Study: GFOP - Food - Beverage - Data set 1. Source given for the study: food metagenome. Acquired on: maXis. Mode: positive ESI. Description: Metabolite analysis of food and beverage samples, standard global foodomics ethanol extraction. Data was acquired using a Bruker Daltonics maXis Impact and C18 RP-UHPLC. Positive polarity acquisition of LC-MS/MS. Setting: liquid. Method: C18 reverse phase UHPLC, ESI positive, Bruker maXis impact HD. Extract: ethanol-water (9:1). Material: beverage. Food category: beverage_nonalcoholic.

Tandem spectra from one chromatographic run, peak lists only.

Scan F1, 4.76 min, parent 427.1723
**Major (above 50% of base peak)** 427.172
**Moderate (10-50%)** 247.096 / 233.079
**Minor (below 10%)** 425.213 / 380.184 / 273.136 / 255.127 / 216.124 / 202.106

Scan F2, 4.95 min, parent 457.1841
**Major (above 50% of base peak)** 457.185
**Moderate (10-50%)** 397.163
**Minor (below 10%)** 398.166 / 216.136 / 203.057 / 202.120 / 201.115 / 137.059

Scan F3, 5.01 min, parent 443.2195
**Major (above 50% of base peak)** 443.218
**Moderate (10-50%)** 313.156
**Minor (below 10%)** 425.213 / 394.205 / 369.152 / 323.140 / 314.155 / 296.128 / 216.122 / 202.105 / 123.117

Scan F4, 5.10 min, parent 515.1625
**Major (above 50% of base peak)** 455.168 / 395.147 / 179.069 / 177.053 / 153.054
**Moderate (10-50%)** 456.174 / 396.151 / 373.165 / 193.088 / 175.037 / 145.029
**Minor (below 10%)** 457.167 / 423.141 / 374.169 / 363.129 / 303.116 / 201.053 / 180.073 / 154.059

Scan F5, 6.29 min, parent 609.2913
**Major (above 50% of base peak)** 195.088
**Moderate (10-50%)** 135.080 / 119.085
**Minor (below 10%)** 415.214 / 281.136 / 196.090 / 147.064 / 120.089

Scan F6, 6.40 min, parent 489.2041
**Major (above 50% of base peak)** 415.169 / 246.979
**Moderate (10-50%)** 416.171 / 397.158 / 341.134 / 311.127 / 264.992 / 228.968 / 167.024 / 149.011 / 131.002
**Minor (below 10%)** 433.175 / 398.156 / 312.129 / 248.977 / 247.984 / 195.088

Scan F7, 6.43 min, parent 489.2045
**Major (above 50% of base peak)** 415.167 / 246.977
**Moderate (10-50%)** 416.168 / 398.159 / 397.155 / 311.123 / 264.990 / 228.969 / 167.023 / 149.011 / 130.999
**Minor (below 10%)** 487.323 / 433.178 / 417.166 / 415.113 / 248.977

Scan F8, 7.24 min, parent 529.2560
**Major (above 50% of base peak)** 529.255
**Moderate (10-50%)** 281.116
**Minor (below 10%)** 323.121 / 310.114 / 309.112 / 282.118

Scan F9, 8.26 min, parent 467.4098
**Major (above 50% of base peak)** 467.408
**Moderate (10-50%)** 227.035 / 211.209 / 184.073 / 183.175 / 137.059 / 123.116

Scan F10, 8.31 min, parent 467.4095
**Major (above 50% of base peak)** 467.411 / 183.173
**Moderate (10-50%)** 211.205 / 109.103 / 95.085 / 85.100

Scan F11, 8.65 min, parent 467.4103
**Major (above 50% of base peak)** 467.409
**Moderate (10-50%)** 368.352 / 328.319 / 311.292 / 242.285 / 211.207 / 183.172 / 109.101 / 95.085 / 85.100

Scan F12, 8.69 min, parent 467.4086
**Major (above 50% of base peak)** 467.408
**Moderate (10-50%)** 368.356 / 341.312 / 211.206 / 183.175 / 123.114 / 109.099 / 95.086 / 85.102 / 71.087
**Minor (below 10%)** 242.280

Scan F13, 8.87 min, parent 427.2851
**Major (above 50% of base peak)** 137.059
**Moderate (10-50%)** 425.496 / 424.489
**Minor (below 10%)** 425.461 / 138.063 / 135.118

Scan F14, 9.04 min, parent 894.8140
**Major (above 50% of base peak)** 284.294
**Moderate (10-50%)** 286.309 / 285.298
**Minor (below 10%)** 467.408 / 411.347 / 383.315 / 287.315

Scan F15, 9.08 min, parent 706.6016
**Major (above 50% of base peak)** 184.073
**Moderate (10-50%)** 589.448 / 411.343 / 277.179
**Minor (below 10%)** 590.448 / 467.423 / 440.389 / 439.375 / 412.348 / 384.315 / 383.311 / 351.221 / 278.186 / 264.267 / 249.183 / 231.176 / 185.079 / 183.178 / 137.058 / 83.084

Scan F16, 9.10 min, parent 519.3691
**Major (above 50% of base peak)** 362.187
**Moderate (10-50%)** 474.316 / 419.253 / 418.251 / 363.190 / 306.125
**Minor (below 10%)** 517.333 / 475.321 / 363.143 / 307.124 / 250.061

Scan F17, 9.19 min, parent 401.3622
**Major (above 50% of base peak)** 109.101
**Moderate (10-50%)** 264.269 / 184.073 / 110.104
**Minor (below 10%)** 384.328 / 265.268 / 125.000 / 107.087

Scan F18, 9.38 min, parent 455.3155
**Major (above 50% of base peak)** 453.522 / 452.519 / 137.060
**Minor (below 10%)** 282.277 / 138.062

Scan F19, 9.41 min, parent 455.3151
**Major (above 50% of base peak)** 452.519 / 137.059
**Moderate (10-50%)** 453.522
**Minor (below 10%)** 452.446 / 163.111 / 138.061 / 135.115 / 122.034

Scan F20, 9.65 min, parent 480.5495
**Major (above 50% of base peak)** 480.552
**Moderate (10-50%)** 137.060
**Minor (below 10%)** 138.065

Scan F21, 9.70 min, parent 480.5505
**Major (above 50% of base peak)** 480.552
**Minor (below 10%)** 478.536 / 137.057

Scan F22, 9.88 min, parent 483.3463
**Major (above 50% of base peak)** 480.550 / 137.059
**Moderate (10-50%)** 481.555
**Minor (below 10%)** 138.063 / 122.036

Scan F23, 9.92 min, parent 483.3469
**Major (above 50% of base peak)** 137.059
**Moderate (10-50%)** 481.548 / 480.550 / 138.062
**Minor (below 10%)** 347.293 / 135.117

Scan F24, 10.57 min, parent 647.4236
**Major (above 50% of base peak)** 647.425 / 591.361
**Moderate (10-50%)** 592.363 / 536.302 / 535.297 / 479.237
**Minor (below 10%)** 645.472 / 645.104 / 644.779 / 644.429 / 644.101 / 593.364 / 537.318 / 535.215 / 480.228 / 423.172 / 403.201

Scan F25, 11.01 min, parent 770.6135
**Major (above 50% of base peak)** 262.253 / 184.073
**Moderate (10-50%)** 591.554 / 590.551 / 573.543 / 572.541 / 280.264 / 263.255 / 250.253
**Minor (below 10%)** 753.607 / 752.604 / 575.553 / 574.555 / 561.543 / 560.540 / 328.319 / 245.226 / 233.226

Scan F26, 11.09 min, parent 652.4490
**Major (above 50% of base peak)** 607.390 / 551.328 / 495.265
**Moderate (10-50%)** 608.396 / 552.331 / 496.268 / 439.204
**Minor (below 10%)** 609.399 / 553.334 / 497.276 / 440.207 / 439.168 / 383.141

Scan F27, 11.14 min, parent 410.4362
**Major (above 50% of base peak)** 410.437
**Moderate (10-50%)** 408.419
**Minor (below 10%)** 159.159 / 158.155

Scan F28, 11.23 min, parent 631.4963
**Major (above 50% of base peak)** 586.438 / 530.376 / 474.312
**Moderate (10-50%)** 587.442 / 531.378 / 475.314 / 418.252
**Minor (below 10%)** 629.481 / 588.447 / 532.380 / 476.320 / 474.237 / 419.250

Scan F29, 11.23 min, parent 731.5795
**Major (above 50% of base peak)** 731.580
**Moderate (10-50%)** 293.210 / 265.176 / 184.073
**Minor (below 10%)** 602.519 / 575.507 / 533.406 / 532.406 / 531.403 / 510.421 / 509.421 / 504.375 / 503.369 / 498.378 / 489.391 / 467.405 / 461.360 / 439.384 / 294.212 / 266.184 / 185.079 / 183.173

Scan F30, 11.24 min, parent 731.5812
**Major (above 50% of base peak)** 731.580
**Moderate (10-50%)** 531.402 / 293.208 / 184.073
**Minor (below 10%)** 602.517 / 532.405 / 510.424 / 509.421 / 504.372 / 503.374 / 489.388 / 481.389 / 474.376 / 467.400 / 461.357 / 439.379 / 321.241 / 311.219 / 294.212 / 266.179 / 265.176 / 183.172

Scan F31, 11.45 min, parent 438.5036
**Major (above 50% of base peak)** 438.502
**Minor (below 10%)** 436.450

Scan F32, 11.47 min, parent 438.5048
**Major (above 50% of base peak)** 438.505
**Minor (below 10%)** 436.449

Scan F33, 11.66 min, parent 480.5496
**Major (above 50% of base peak)** 480.550
**Minor (below 10%)** 478.522 / 203.020

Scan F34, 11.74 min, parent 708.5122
**Major (above 50% of base peak)** 663.453 / 607.391 / 551.328 / 495.266
**Moderate (10-50%)** 664.456 / 608.394 / 552.331 / 496.268
**Minor (below 10%)** 708.511 / 665.457 / 609.400 / 553.337 / 439.202

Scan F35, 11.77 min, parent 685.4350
**Major (above 50% of base peak)** 685.435

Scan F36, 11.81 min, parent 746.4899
**Major (above 50% of base peak)** 663.452 / 607.390 / 551.327 / 495.266
**Moderate (10-50%)** 664.455 / 608.392 / 552.330 / 496.268 / 439.203 / 87.056 / 83.061
**Minor (below 10%)** 666.458 / 665.464 / 609.397 / 553.329 / 497.271 / 195.004 / 84.045

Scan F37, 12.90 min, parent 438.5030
**Major (above 50% of base peak)** 438.502
**Minor (below 10%)** 438.375

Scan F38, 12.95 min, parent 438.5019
**Major (above 50% of base peak)** 438.502
**Minor (below 10%)** 186.227

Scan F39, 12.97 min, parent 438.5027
**Major (above 50% of base peak)** 438.503
**Minor (below 10%)** 438.370

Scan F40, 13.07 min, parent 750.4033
**Major (above 50% of base peak)** 709.380
**Moderate (10-50%)** 712.380 / 711.380 / 710.383
**Minor (below 10%)** 713.385 / 148.997

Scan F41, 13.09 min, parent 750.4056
**Major (above 50% of base peak)** 711.379 / 709.381
**Moderate (10-50%)** 712.382 / 710.384

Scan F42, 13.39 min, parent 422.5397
**Major (above 50% of base peak)** 167.022 / 149.012 / 131.000
**Moderate (10-50%)** 393.968

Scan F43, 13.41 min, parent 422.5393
**Major (above 50% of base peak)** 149.012 / 131.001
**Moderate (10-50%)** 376.515 / 317.500 / 307.496 / 297.488 / 167.022
